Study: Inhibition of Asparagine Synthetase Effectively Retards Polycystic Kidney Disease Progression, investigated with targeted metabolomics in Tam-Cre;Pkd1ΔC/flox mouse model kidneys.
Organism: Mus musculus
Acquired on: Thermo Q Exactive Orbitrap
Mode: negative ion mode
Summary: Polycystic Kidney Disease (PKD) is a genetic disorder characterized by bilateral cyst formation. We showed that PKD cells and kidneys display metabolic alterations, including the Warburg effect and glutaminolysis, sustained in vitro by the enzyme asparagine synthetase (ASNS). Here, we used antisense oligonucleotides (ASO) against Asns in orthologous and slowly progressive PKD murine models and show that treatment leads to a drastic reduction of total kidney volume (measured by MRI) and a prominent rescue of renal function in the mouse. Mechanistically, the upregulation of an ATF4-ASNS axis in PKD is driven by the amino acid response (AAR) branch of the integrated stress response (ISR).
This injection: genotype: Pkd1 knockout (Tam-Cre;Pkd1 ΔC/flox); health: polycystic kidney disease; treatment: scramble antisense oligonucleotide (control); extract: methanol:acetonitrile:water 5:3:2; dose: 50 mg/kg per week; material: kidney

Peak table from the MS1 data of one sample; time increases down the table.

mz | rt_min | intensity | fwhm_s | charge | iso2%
120.032 | 1.49 | 1.3e5 | 20 | - | -
98.025 | 1.50 | 3.2e5 | 5 | - | -
155.002 | 1.50 | 1.1e5 | 18 | - | -
74.025 | 1.51 | 3.1e5 | 2 | - | -
127.001 | 1.51 | 2.8e5 | 4 | - | -
115.051 | 1.51 | 3.2e5 | 9 | 1 | -
134.895 | 1.51 | 2.4e5 | 5 | - | -
97.041 | 1.51 | 1.9e5 | 4 | - | -
121.030 | 1.51 | 8.7e4 | 2 | - | -
78.919 | 1.52 | 4.5e5 | 20 | - | -
187.010 | 1.52 | 1.5e5 | 2 | - | -
75.009 | 1.52 | 2.9e5 | 1 | - | -
134.895 | 1.52 | 1.7e5 | 2 | - | -
121.030 | 1.53 | 9.7e4 | 1 | - | -
121.030 | 1.56 | 8.9e4 | 1 | - | -
177.968 | 1.56 | 2.0e5 | 6 | 1 | -
115.076 | 1.56 | 7.1e4 | 7 | - | -
157.087 | 1.56 | 7.3e4 | 4 | - | -
101.024 | 1.57 | 1.1e5 | 8 | - | -
121.030 | 1.57 | 9.6e4 | 5 | - | -
89.024 | 1.57 | 2.0e5 | 8 | - | -
172.991 | 1.57 | 1.9e5 | 7 | - | -
117.929 | 1.57 | 1.6e5 | 1 | - | -
87.045 | 1.57 | 6.5e4 | 10 | - | -
74.025 | 1.58 | 3.3e5 | 6 | 1 | -
78.919 | 1.59 | 4.3e5 | 1 | - | -
80.917 | 1.59 | 4.7e5 | 17 | - | -
115.051 | 1.59 | 3.3e5 | 24 | - | -
127.001 | 1.59 | 2.9e5 | 5 | - | -
134.895 | 1.59 | 2.1e5 | 3 | - | -
103.004 | 1.59 | 7.9e4 | 39 | - | -
132.923 | 1.59 | 6.7e4 | 10 | - | -
112.986 | 1.60 | 1.1e5 | 4 | - | -
326.111 | 1.60 | 6.9e4 | 8 | 1 | -
312.095 | 1.60 | 5.9e4 | 7 | - | -
187.010 | 1.61 | 1.5e5 | 3 | - | -
115.076 | 1.61 | 7.7e4 | 6 | - | -
109.041 | 1.61 | 1.1e5 | 5 | - | -
75.009 | 1.61 | 3.6e5 | 6 | - | -
97.041 | 1.61 | 2.0e5 | 8 | - | -
68.014 | 1.63 | 2.7e5 | 7 | - | -
201.026 | 1.63 | 2.5e5 | 20 | - | -
85.004 | 1.63 | 1.4e5 | 1 | - | -
114.020 | 1.63 | 7.1e4 | 66 | - | -
98.025 | 1.64 | 3.2e5 | 4 | - | -
127.001 | 1.65 | 3.0e5 | 2 | - | -
177.968 | 1.65 | 1.9e5 | 4 | - | -
112.986 | 1.65 | 1.3e5 | 2 | - | -
121.030 | 1.65 | 8.6e4 | 2 | - | -
75.009 | 1.65 | 3.2e5 | 2 | - | -
72.009 | 1.66 | 1.9e5 | 11 | - | -
187.010 | 1.66 | 1.7e5 | 2 | - | -
121.030 | 1.67 | 9.6e4 | 2 | - | -
172.994 | 1.67 | 6.2e4 | 14 | - | -
113.036 | 1.67 | 1.7e5 | 11 | - | -
109.041 | 1.67 | 1.1e5 | 3 | - | -
75.009 | 1.68 | 3.2e5 | 4 | - | -
98.025 | 1.68 | 3.2e5 | 3 | - | -
89.024 | 1.68 | 2.0e5 | 3 | - | -
85.004 | 1.68 | 1.4e5 | 8 | - | -
187.010 | 1.69 | 2.0e5 | 1 | - | -
84.991 | 1.70 | 5.8e4 | 20 | - | -
160.936 | 1.71 | 1.8e5 | 5 | - | -
127.001 | 1.72 | 4.4e5 | 4 | - | -
95.025 | 1.72 | 1.0e5 | 43 | - | -
103.015 | 1.72 | 6.6e4 | 26 | - | -
784.150 | 1.72 | 1.4e5 | 1 | 1 | -
391.571 | 1.72 | 1.3e5 | 1 | - | -
92.025 | 1.72 | 8.3e4 | 6 | - | -
201.026 | 1.73 | 3.8e5 | 5 | - | -
187.010 | 1.73 | 2.5e5 | 3 | - | -
97.041 | 1.73 | 2.1e5 | 12 | - | -
87.020 | 1.73 | 6.1e4 | 65 | - | -
78.919 | 1.73 | 5.8e5 | 9 | - | -
376.870 | 1.73 | 3.2e5 | 2 | 1 | 47
160.936 | 1.73 | 2.6e5 | 1 | - | -
460.792 | 1.73 | 2.6e5 | 2 | 1 | -
454.798 | 1.73 | 2.5e5 | 2 | 1 | -
374.872 | 1.73 | 1.6e5 | 2 | 1 | -
178.844 | 1.73 | 6.3e4 | 2 | - | -
180.842 | 1.73 | 5.8e4 | 2 | - | -
112.986 | 1.74 | 2.8e5 | 5 | - | -
68.014 | 1.74 | 2.6e5 | 1 | - | -
109.041 | 1.74 | 1.8e5 | 6 | - | -
121.030 | 1.74 | 1.2e5 | 5 | - | -
156.991 | 1.74 | 8.4e4 | 11 | - | -
432.084 | 1.74 | 7.5e4 | 1 | - | -
201.026 | 1.74 | 4.0e5 | 1 | 1 | 15
124.052 | 1.74 | 7.0e4 | 7 | - | -
170.082 | 1.74 | 7.0e4 | 1 | - | -
236.971 | 1.74 | 3.5e5 | 26 | - | -
187.010 | 1.74 | 2.5e5 | 2 | 1 | -
172.098 | 1.75 | 6.3e5 | 1 | 1 | -
404.193 | 1.75 | 4.0e5 | 1 | 1 | -
74.025 | 1.75 | 3.2e5 | 14 | - | -
112.986 | 1.75 | 2.5e5 | 1 | - | -
177.968 | 1.75 | 2.5e5 | 6 | - | -
221.958 | 1.75 | 2.3e5 | 58 | - | -
199.997 | 1.75 | 1.9e5 | 1 | - | -
113.036 | 1.75 | 1.4e5 | 9 | - | -
172.994 | 1.75 | 9.5e4 | 7 | - | -
217.003 | 1.75 | 3.4e5 | 14 | 1 | -
231.077 | 1.75 | 2.2e5 | 1 | - | -
214.108 | 1.75 | 9.5e4 | 1 | - | -
271.070 | 1.75 | 8.6e4 | 1 | - | -
91.030 | 1.75 | 7.4e4 | 9 | - | -
110.036 | 1.75 | 6.6e4 | 53 | - | -
317.124 | 1.75 | 6.0e4 | 1 | - | -
207.942 | 1.75 | 5.9e4 | 17 | - | -
201.025 | 1.76 | 3.6e5 | 2 | - | -
174.059 | 1.76 | 1.6e5 | 1 | 1 | -
238.913 | 1.76 | 1.0e5 | 5 | - | -
228.124 | 1.76 | 7.4e4 | 1 | - | -
416.193 | 1.76 | 6.4e4 | 1 | - | -
375.166 | 1.76 | 5.6e4 | 1 | - | -
188.972 | 1.76 | 9.1e4 | 9 | - | -
297.098 | 1.77 | 4.3e5 | 1 | - | -
447.093 | 1.77 | 1.1e5 | 1 | - | -
231.081 | 1.77 | 1.1e5 | 1 | - | -
213.012 | 1.77 | 7.2e4 | 1 | - | -
417.119 | 1.77 | 2.9e5 | 1 | - | -
261.134 | 1.77 | 2.1e5 | 1 | - | -
243.171 | 1.77 | 1.3e5 | 1 | - | -
153.019 | 1.77 | 1.0e5 | 1 | - | -
268.155 | 1.78 | 3.9e5 | 1 | - | -
179.065 | 1.78 | 2.2e5 | 2 | - | -
186.114 | 1.78 | 1.0e5 | 1 | - | -
184.067 | 1.78 | 7.9e4 | 1 | - | -
316.049 | 1.78 | 6.8e4 | 1 | - | -
261.125 | 1.78 | 6.7e4 | 1 | - | -
379.123 | 1.78 | 5.9e4 | 2 | - | -
238.969 | 1.78 | 5.7e4 | 63 | - | -
357.141 | 1.78 | 6.0e5 | 2 | 1 | 9
207.012 | 1.78 | 4.9e5 | 1 | - | -
106.041 | 1.78 | 3.5e5 | 5 | - | -
157.087 | 1.78 | 1.6e5 | 10 | - | -
171.048 | 1.78 | 7.7e4 | 2 | - | -
188.075 | 1.78 | 7.0e4 | 1 | - | -
176.970 | 1.78 | 7.0e4 | 10 | - | -
256.155 | 1.78 | 6.0e4 | 2 | - | -
168.989 | 1.79 | 5.4e5 | 1 | - | -
186.073 | 1.79 | 4.8e5 | 2 | 2 | -
333.008 | 1.79 | 4.0e5 | 1 | - | -
393.139 | 1.79 | 1.1e5 | 2 | - | -
183.005 | 1.79 | 1.1e5 | 1 | - | -
309.101 | 1.79 | 9.3e4 | 1 | - | -
191.075 | 1.79 | 8.8e4 | 1 | - | -
193.080 | 1.79 | 4.5e5 | 2 | 2 | -
215.129 | 1.79 | 3.2e5 | 2 | 1 | -
212.979 | 1.79 | 2.8e5 | 1 | - | -
424.928 | 1.79 | 1.8e5 | 1 | - | -
287.150 | 1.79 | 1.8e5 | 2 | - | -
410.912 | 1.79 | 1.7e5 | 1 | - | -
277.156 | 1.79 | 1.5e5 | 1 | - | -
241.996 | 1.79 | 1.4e5 | 1 | - | -
441.107 | 1.79 | 1.2e5 | 1 | - | -
159.103 | 1.79 | 1.1e5 | 1 | - | -
407.154 | 1.79 | 1.0e5 | 2 | - | -
242.140 | 1.79 | 1.0e5 | 1 | - | -
422.930 | 1.79 | 9.8e4 | 1 | - | -
198.114 | 1.79 | 9.1e4 | 1 | - | -
296.045 | 1.79 | 8.0e4 | 1 | - | -
231.124 | 1.79 | 7.9e4 | 2 | - | -
79.957 | 1.79 | 7.6e4 | 1 | - | -
362.719 | 1.79 | 6.3e5 | 1 | - | -
296.082 | 1.79 | 6.2e5 | 1 | - | -
360.721 | 1.79 | 6.0e5 | 1 | - | -
349.002 | 1.79 | 3.6e5 | 1 | - | -
337.039 | 1.79 | 3.2e5 | 1 | 1 | -
134.047 | 1.79 | 3.2e5 | 1 | - | -
200.088 | 1.79 | 2.4e5 | 2 | - | -
364.717 | 1.79 | 2.0e5 | 1 | - | -
158.119 | 1.79 | 1.6e5 | 1 | - | -
426.925 | 1.79 | 1.2e5 | 2 | - | -
200.129 | 1.79 | 9.9e4 | 1 | - | -
332.059 | 1.79 | 9.5e4 | 1 | - | -
165.056 | 1.79 | 9.4e4 | 2 | - | -
286.166 | 1.79 | 9.2e4 | 1 | - | -
408.914 | 1.79 | 8.8e4 | 1 | - | -
193.072 | 1.79 | 8.7e4 | 2 | - | -
403.197 | 1.79 | 8.1e4 | 2 | - | -
183.103 | 1.79 | 7.7e4 | 5 | - | -
206.098 | 1.79 | 7.6e4 | 1 | - | -
198.083 | 1.79 | 7.2e4 | 1 | - | -
445.208 | 1.79 | 5.9e4 | 1 | - | -
214.145 | 1.80 | 5.1e5 | 1 | - | -
399.188 | 1.80 | 4.7e5 | 2 | 1 | 12
381.124 | 1.80 | 1.9e5 | 1 | - | -
527.144 | 1.80 | 1.4e5 | 1 | - | -
361.202 | 1.80 | 1.1e5 | 1 | - | -
204.067 | 1.80 | 9.9e4 | 1 | - | -
275.150 | 1.80 | 9.7e4 | 2 | - | -
213.113 | 1.80 | 8.4e4 | 3 | - | -
244.985 | 1.80 | 7.2e4 | 1 | - | -
346.162 | 1.80 | 6.0e4 | 1 | - | -
512.269 | 1.80 | 6.6e5 | 1 | 1 | -
244.155 | 1.80 | 4.7e5 | 1 | - | -
236.096 | 1.80 | 4.3e5 | 1 | - | -
313.177 | 1.80 | 2.8e5 | 1 | - | -
234.064 | 1.80 | 2.7e5 | 1 | - | -
227.129 | 1.80 | 2.6e5 | 2 | - | -
417.213 | 1.80 | 2.5e5 | 1 | - | -
299.161 | 1.80 | 2.4e5 | 1 | - | -
257.139 | 1.80 | 1.8e5 | 2 | - | -
485.634 | 1.80 | 1.7e5 | 1 | - | -
377.070 | 1.80 | 1.6e5 | 1 | - | -
316.152 | 1.80 | 1.4e5 | 1 | - | -
273.134 | 1.80 | 1.1e5 | 3 | - | -
605.339 | 1.80 | 1.1e5 | 1 | - | -
211.098 | 1.80 | 9.8e4 | 2 | - | -
239.129 | 1.80 | 9.4e4 | 2 | - | -
589.707 | 1.80 | 8.9e4 | 1 | - | -
226.145 | 1.80 | 7.8e4 | 1 | - | -
289.130 | 1.80 | 7.7e4 | 5 | - | -
415.197 | 1.80 | 6.7e4 | 1 | - | -
223.145 | 1.80 | 5.9e4 | 2 | - | -
283.166 | 1.81 | 3.7e5 | 2 | 1 | 21
269.151 | 1.81 | 2.9e5 | 2 | 1 | -
486.642 | 1.81 | 2.5e5 | 1 | 2 | -
247.072 | 1.81 | 2.4e5 | 1 | - | -
245.139 | 1.81 | 2.4e5 | 2 | - | -
483.152 | 1.81 | 2.3e5 | 1 | - | -
202.091 | 1.81 | 2.2e5 | 1 | - | -
269.139 | 1.81 | 1.9e5 | 2 | - | -
498.290 | 1.81 | 1.6e5 | 2 | 1 | -
613.181 | 1.81 | 1.5e5 | 1 | - | -
242.070 | 1.81 | 1.4e5 | 1 | - | -
100.934 | 1.81 | 1.4e5 | 6 | - | -
193.090 | 1.81 | 9.4e4 | 2 | - | -
345.155 | 1.81 | 9.4e4 | 7 | - | -
283.155 | 1.81 | 8.9e4 | 2 | - | -
276.128 | 1.81 | 6.3e4 | 2 | - | -
683.223 | 1.81 | 6.2e4 | 1 | - | -
144.923 | 1.81 | 6.0e4 | 8 | - | -
319.176 | 1.81 | 5.8e4 | 5 | - | -
249.078 | 1.81 | 6.4e5 | 1 | 2 | -
301.166 | 1.81 | 4.2e5 | 2 | 1 | -
115.076 | 1.81 | 2.9e5 | 2 | - | -
173.118 | 1.81 | 2.9e5 | 3 | 1 | -
329.191 | 1.81 | 2.3e5 | 1 | - | -
519.149 | 1.81 | 1.8e5 | 1 | - | -
193.087 | 1.81 | 1.7e5 | 1 | - | -
383.010 | 1.81 | 5.6e4 | 6 | - | -
293.179 | 1.82 | 4.8e5 | 2 | 1 | -
149.061 | 1.82 | 2.3e5 | 3 | - | -
281.143 | 1.82 | 1.6e5 | 2 | - | -
403.189 | 1.82 | 1.3e5 | 1 | - | -
699.217 | 1.82 | 1.1e5 | 1 | - | -
401.218 | 1.82 | 1.0e5 | 2 | - | -
218.122 | 1.82 | 1.0e5 | 1 | - | -
499.650 | 1.82 | 9.8e4 | 1 | - | -
243.124 | 1.82 | 8.8e4 | 8 | - | -
187.098 | 1.82 | 8.4e4 | 5 | - | -
299.186 | 1.82 | 7.8e4 | 4 | - | -
80.917 | 1.82 | 7.0e5 | 12 | - | -
78.919 | 1.82 | 6.6e5 | 12 | - | -
126.965 | 1.82 | 5.4e5 | 3 | - | -
229.145 | 1.82 | 4.3e5 | 2 | 1 | -
476.796 | 1.82 | 3.8e5 | 1 | - | -
503.815 | 1.82 | 3.0e5 | 1 | - | -
509.808 | 1.82 | 2.7e5 | 1 | - | -
175.080 | 1.82 | 2.0e5 | 4 | - | -
442.817 | 1.82 | 1.8e5 | 1 | - | -
444.815 | 1.82 | 1.7e5 | 1 | - | -
560.753 | 1.82 | 1.7e5 | 1 | - | -
562.751 | 1.82 | 1.6e5 | 1 | - | -
285.126 | 1.82 | 1.3e5 | 1 | - | -
542.742 | 1.82 | 1.2e5 | 1 | - | -
511.183 | 1.82 | 1.2e5 | 1 | - | -
157.069 | 1.82 | 1.2e5 | 3 | - | -
253.145 | 1.82 | 1.1e5 | 3 | - | -
209.085 | 1.82 | 8.2e4 | 1 | - | -
297.171 | 1.82 | 8.0e4 | 2 | - | -
71.014 | 1.82 | 6.7e4 | 69 | - | -
161.064 | 1.82 | 6.1e4 | 3 | - | -
227.041 | 1.82 | 5.9e4 | 3 | - | -
431.229 | 1.83 | 5.3e5 | 2 | 1 | -
298.156 | 1.83 | 2.4e5 | 2 | - | -
241.145 | 1.83 | 2.0e5 | 2 | - | -
371.207 | 1.83 | 1.9e5 | 2 | - | -
279.127 | 1.83 | 1.7e5 | 3 | - | -
262.096 | 1.83 | 1.7e5 | 1 | - | -
235.137 | 1.83 | 1.6e5 | 1 | - | -
101.024 | 1.83 | 1.6e5 | 22 | - | -
185.082 | 1.83 | 1.5e5 | 4 | - | -
303.145 | 1.83 | 1.1e5 | 2 | - | -
291.164 | 1.83 | 1.1e5 | 6 | - | -
161.936 | 1.83 | 8.3e4 | 7 | - | -
329.124 | 1.83 | 7.2e4 | 4 | - | -
247.137 | 1.83 | 6.5e4 | 1 | - | -
512.657 | 1.83 | 6.4e4 | 1 | - | -
118.933 | 1.83 | 5.9e4 | 7 | - | -
207.106 | 1.83 | 7.3e5 | 2 | - | -
127.001 | 1.83 | 6.3e5 | 12 | - | -
187.134 | 1.83 | 4.7e5 | 2 | 1 | -
331.140 | 1.83 | 2.1e5 | 3 | - | -
283.119 | 1.83 | 1.7e5 | 2 | - | -
301.121 | 1.83 | 9.8e4 | 1 | - | -
434.991 | 1.83 | 9.6e4 | 4 | - | -
143.071 | 1.83 | 8.8e4 | 16 | - | -
84.045 | 1.83 | 7.1e4 | 1 | - | -
235.101 | 1.83 | 6.4e4 | 5 | - | -
225.113 | 1.83 | 5.8e4 | 6 | - | -
307.195 | 1.83 | 5.2e5 | 2 | 1 | -
525.665 | 1.83 | 5.1e5 | 1 | 2 | -
537.665 | 1.83 | 1.7e5 | 1 | - | -
271.119 | 1.83 | 1.3e5 | 4 | - | -
335.060 | 1.83 | 1.3e5 | 1 | - | -
87.045 | 1.83 | 9.8e4 | 17 | - | -
257.176 | 1.83 | 9.5e4 | 2 | - | -
142.975 | 1.83 | 6.3e4 | 8 | - | -
181.087 | 1.83 | 6.2e4 | 3 | - | -
117.929 | 1.84 | 6.1e5 | 3 | - | -
513.665 | 1.84 | 4.0e5 | 1 | 2 | -
330.134 | 1.84 | 2.6e5 | 1 | - | -
329.161 | 1.84 | 1.5e5 | 3 | - | -
363.060 | 1.84 | 1.2e5 | 3 | - | -
241.108 | 1.84 | 1.1e5 | 4 | - | -
93.001 | 1.84 | 8.9e4 | 5 | - | -
259.137 | 1.84 | 7.8e4 | 1 | - | -
351.185 | 1.84 | 7.3e4 | 2 | - | -
221.067 | 1.84 | 6.8e5 | 5 | - | -
300.043 | 1.84 | 2.7e5 | 3 | 1 | -
267.073 | 1.84 | 2.1e5 | 5 | - | -
318.980 | 1.84 | 2.1e5 | 1 | - | -
377.022 | 1.84 | 1.9e5 | 4 | 1 | -
276.054 | 1.84 | 1.7e5 | 5 | - | -
380.051 | 1.84 | 1.5e5 | 4 | - | -
489.238 | 1.84 | 1.4e5 | 1 | - | -
317.124 | 1.84 | 1.3e5 | 3 | - | -
325.148 | 1.84 | 1.2e5 | 1 | - | -
305.179 | 1.84 | 1.2e5 | 4 | - | -
445.138 | 1.84 | 1.0e5 | 3 | - | -
257.103 | 1.84 | 9.8e4 | 5 | - | -
223.101 | 1.84 | 9.7e4 | 4 | - | -
377.076 | 1.84 | 9.5e4 | 3 | - | -
661.276 | 1.84 | 8.8e4 | 1 | - | -
278.051 | 1.84 | 7.9e4 | 4 | - | -
313.148 | 1.84 | 7.2e4 | 2 | - | -
287.114 | 1.84 | 7.0e4 | 6 | - | -
158.082 | 1.84 | 6.3e4 | 3 | - | -
355.029 | 1.84 | 6.1e4 | 4 | - | -
126.965 | 1.85 | 5.9e5 | 1 | - | -
112.986 | 1.85 | 5.1e5 | 6 | - | -
385.223 | 1.85 | 4.5e5 | 1 | 1 | -
501.665 | 1.85 | 3.2e5 | 2 | 2 | -
321.211 | 1.85 | 2.6e5 | 2 | - | -
106.041 | 1.85 | 1.8e5 | 1 | - | -
353.032 | 1.85 | 1.7e5 | 4 | - | -
159.939 | 1.85 | 1.5e5 | 11 | - | -
416.980 | 1.85 | 1.0e5 | 4 | - | -
274.148 | 1.85 | 7.7e4 | 1 | - | -
381.047 | 1.85 | 6.1e4 | 3 | - | -
333.111 | 1.85 | 3.1e5 | 2 | 1 | 39
89.024 | 1.85 | 3.0e5 | 17 | - | -
359.135 | 1.85 | 2.9e5 | 1 | 1 | -
194.906 | 1.85 | 2.4e5 | 6 | - | -
321.081 | 1.85 | 1.0e5 | 4 | - | -
173.046 | 1.85 | 8.9e4 | 8 | - | -
337.009 | 1.85 | 7.9e4 | 5 | - | -
426.968 | 1.85 | 7.4e4 | 1 | - | -
255.160 | 1.85 | 6.8e4 | 7 | - | -
360.130 | 1.85 | 6.0e4 | 1 | - | -
342.001 | 1.85 | 6.0e4 | 6 | - | -
521.119 | 1.85 | 5.9e4 | 3 | - | -
443.141 | 1.86 | 6.7e5 | 4 | 1 | -
302.073 | 1.86 | 5.8e5 | 5 | 1 | -
313.129 | 1.86 | 5.7e5 | 1 | 1 | 14
134.895 | 1.86 | 4.8e5 | 3 | - | -
345.050 | 1.86 | 2.7e5 | 7 | 1 | -
514.673 | 1.86 | 2.7e5 | 1 | - | -
373.150 | 1.86 | 2.3e5 | 1 | - | -
349.106 | 1.86 | 1.8e5 | 1 | - | -
273.153 | 1.86 | 1.6e5 | 2 | - | -
283.110 | 1.86 | 1.5e5 | 1 | - | -
87.009 | 1.86 | 1.4e5 | 10 | - | -
367.032 | 1.86 | 7.6e4 | 4 | - | -
163.061 | 1.86 | 6.9e4 | 1 | - | -
376.125 | 1.86 | 6.5e4 | 1 | - | -
256.846 | 1.86 | 6.3e4 | 5 | - | -
286.083 | 1.86 | 7.1e5 | 5 | 1 | -
300.098 | 1.86 | 6.9e5 | 5 | - | -
117.929 | 1.86 | 6.4e5 | 2 | - | -
301.159 | 1.86 | 3.0e5 | 1 | - | -
340.002 | 1.86 | 2.3e5 | 4 | - | -
352.188 | 1.86 | 1.7e5 | 2 | - | -
317.161 | 1.86 | 1.6e5 | 4 | - | -
326.122 | 1.86 | 1.4e5 | 3 | - | -
259.155 | 1.86 | 1.2e5 | 3 | - | -
261.026 | 1.86 | 1.1e5 | 4 | - | -
319.195 | 1.86 | 1.1e5 | 3 | - | -
369.178 | 1.86 | 1.0e5 | 2 | - | -
307.065 | 1.86 | 9.7e4 | 4 | - | -
333.156 | 1.86 | 8.3e4 | 6 | - | -
146.966 | 1.86 | 7.9e4 | 4 | - | -
213.150 | 1.86 | 6.8e4 | 6 | - | -
375.166 | 1.86 | 6.6e4 | 7 | - | -
201.906 | 1.86 | 6.6e4 | 3 | - | -
304.036 | 1.86 | 6.2e4 | 5 | - | -
242.122 | 1.86 | 6.2e4 | 2 | - | -
